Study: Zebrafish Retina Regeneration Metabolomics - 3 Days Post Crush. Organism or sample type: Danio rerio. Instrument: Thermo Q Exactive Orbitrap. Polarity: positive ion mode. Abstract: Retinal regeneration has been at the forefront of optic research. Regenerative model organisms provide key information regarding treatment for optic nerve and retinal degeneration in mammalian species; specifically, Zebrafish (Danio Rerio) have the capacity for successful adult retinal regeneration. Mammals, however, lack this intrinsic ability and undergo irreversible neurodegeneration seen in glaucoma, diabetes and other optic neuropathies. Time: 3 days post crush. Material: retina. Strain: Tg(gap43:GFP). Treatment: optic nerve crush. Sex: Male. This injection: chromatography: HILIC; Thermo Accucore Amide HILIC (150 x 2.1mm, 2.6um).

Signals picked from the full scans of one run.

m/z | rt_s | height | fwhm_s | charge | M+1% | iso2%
266.112 | 319 | 7.4e6 | 5 | 1 | 21 | 5
139.098 | 319 | 4.4e6 | 4 | - | - | -
218.139 | 320 | 2.0e7 | 6 | 1 | 10 | -
122.925 | 323 | 1.5e7 | 3 | - | - | -
259.155 | 324 | 4.3e6 | 4 | 1 | 16 | -
206.886 | 325 | 7.1e6 | 6 | 1 | 2 | 21
290.847 | 325 | 6.8e6 | 15 | 1 | 3 | 29
122.925 | 326 | 2.4e7 | 7 | 1 | 1 | 15
138.103 | 330 | 3.6e7 | 4 | 1 | 7 | -
255.097 | 332 | 4.5e7 | 7 | 1 | 12 | 1
123.055 | 332 | 3.1e7 | 7 | 1 | 6 | -
114.092 | 332 | 6.2e6 | 8 | - | - | -
114.092 | 336 | 7.3e6 | 22 | - | - | -
132.102 | 341 | 7.0e6 | 6 | 1 | 6 | -
217.107 | 341 | 5.4e6 | 17 | - | - | -
278.125 | 341 | 4.1e6 | 4 | 1 | 12 | -
118.086 | 342 | 8.0e8 | 3 | 1 | 0 | 1
300.106 | 342 | 4.0e6 | 4 | - | - | -
140.068 | 343 | 2.4e8 | 4 | 1 | 0 | -
169.986 | 343 | 2.1e7 | 4 | - | - | -
156.042 | 343 | 5.6e6 | 6 | 1 | 6 | 9
146.092 | 343 | 4.1e6 | 9 | 1 | 7 | -
118.086 | 344 | 1.4e9 | 7 | 1 | 0 | -
119.090 | 344 | 7.6e7 | 7 | 1 | 2 | 1
257.147 | 344 | 2.2e7 | 4 | 1 | 9 | -
141.071 | 344 | 1.5e7 | 7 | 1 | 2 | -
235.165 | 344 | 3.6e6 | 4 | 1 | 8 | -
118.086 | 345 | 1.3e9 | 5 | 1 | 0 | -
140.068 | 345 | 2.9e8 | 6 | 1 | 0 | -
126.022 | 346 | 1.2e8 | 7 | - | - | -
160.133 | 346 | 2.4e7 | 3 | - | - | -
599.954 | 346 | 3.9e6 | 9 | - | - | -
678.963 | 346 | 3.0e6 | 10 | 1 | 11 | 13
104.071 | 347 | 4.8e7 | 3 | - | - | -
305.960 | 347 | 2.2e7 | 6 | 1 | 4 | 6
226.951 | 347 | 1.8e7 | 4 | 1 | 3 | -
116.071 | 347 | 1.4e7 | 5 | - | - | -
237.973 | 347 | 1.3e7 | 6 | 1 | 3 | 3
384.970 | 347 | 1.2e7 | 9 | 1 | 5 | 10
90.977 | 347 | 1.2e7 | 4 | - | - | -
316.982 | 347 | 1.1e7 | 9 | 1 | 5 | 9
158.964 | 347 | 7.5e6 | 4 | - | - | -
452.957 | 347 | 6.3e6 | 7 | 1 | 8 | 8
531.966 | 347 | 5.1e6 | 9 | 1 | 7 | 14
373.948 | 347 | 4.5e6 | 4 | 1 | 6 | -
171.982 | 347 | 3.3e6 | 9 | - | - | -
520.945 | 347 | 3.1e6 | 7 | 1 | 8 | 10
86.061 | 348 | 1.3e7 | 3 | - | - | -
203.139 | 348 | 6.1e6 | 4 | - | - | -
226.105 | 348 | 6.1e6 | 4 | - | - | -
104.071 | 349 | 1.2e8 | 4 | 1 | 0 | -
126.022 | 350 | 1.5e8 | 9 | 1 | 0 | 4
104.071 | 350 | 1.5e8 | 6 | 1 | 0 | -
105.074 | 350 | 6.6e6 | 5 | 1 | 8 | -
148.004 | 351 | 4.0e7 | 9 | - | - | -
87.045 | 351 | 3.4e7 | 7 | 1 | 5 | -
86.061 | 351 | 2.3e7 | 5 | 1 | 5 | -
116.071 | 351 | 2.2e7 | 6 | 1 | 6 | -
148.034 | 351 | 1.3e7 | 8 | 1 | 5 | -
161.137 | 351 | 1.3e7 | 7 | 1 | 3 | -
463.979 | 351 | 5.0e6 | 10 | - | - | -
295.031 | 351 | 4.6e6 | 8 | 1 | 6 | 5
363.018 | 351 | 4.2e6 | 7 | - | - | -
127.025 | 351 | 3.3e6 | 10 | - | - | -
204.123 | 352 | 4.8e8 | 8 | 1 | 9 | 1
226.105 | 352 | 9.3e6 | 5 | 1 | 9 | -
138.103 | 354 | 6.9e6 | 3 | - | - | -
122.081 | 356 | 6.1e6 | 3 | 1 | 5 | -
124.087 | 356 | 3.8e6 | 14 | 1 | 7 | -
162.112 | 356 | 3.1e6 | 5 | 1 | 6 | -
248.149 | 357 | 2.4e7 | 5 | 1 | 12 | 1
138.103 | 359 | 3.1e7 | 5 | - | - | -
228.098 | 363 | 2.7e7 | 5 | 1 | 10 | 1
250.080 | 363 | 5.5e6 | 5 | 1 | 10 | -
114.092 | 364 | 6.7e6 | 5 | - | - | -
130.086 | 364 | 5.8e6 | 7 | 1 | 7 | -
138.103 | 365 | 4.8e7 | 12 | 1 | 7 | -
90.056 | 367 | 5.9e6 | 3 | - | - | -
271.151 | 367 | 3.3e6 | 4 | 1 | 12 | -
146.117 | 368 | 9.3e6 | 4 | - | - | -
276.144 | 368 | 4.6e6 | 5 | 1 | 12 | -
154.059 | 369 | 2.8e7 | 3 | - | - | -
114.092 | 369 | 8.5e6 | 8 | - | - | -
170.033 | 369 | 6.3e6 | 8 | - | - | -
157.097 | 369 | 3.5e6 | 4 | - | - | -
136.048 | 370 | 1.2e7 | 9 | - | - | -
132.077 | 371 | 3.0e9 | 4 | 1 | 0 | -
146.118 | 372 | 1.7e8 | 6 | 1 | 8 | 1
263.146 | 372 | 1.6e8 | 6 | 1 | 9 | 1
133.080 | 372 | 1.2e8 | 6 | 1 | 2 | 1
90.055 | 372 | 4.3e7 | 7 | 1 | 3 | -
133.074 | 372 | 3.1e7 | 6 | 1 | 5 | -
525.285 | 372 | 1.1e7 | 5 | 1 | 17 | -
114.066 | 372 | 9.8e6 | 6 | 1 | 5 | -
264.143 | 372 | 3.6e6 | 6 | 1 | 13 | -
394.216 | 372 | 3.1e6 | 5 | - | - | -
132.077 | 374 | 2.8e9 | 4 | 1 | 0 | -
285.128 | 374 | 2.4e7 | 7 | 1 | 9 | -
416.197 | 374 | 5.6e6 | 7 | 1 | 13 | -
236.149 | 374 | 5.4e6 | 5 | 1 | 11 | -
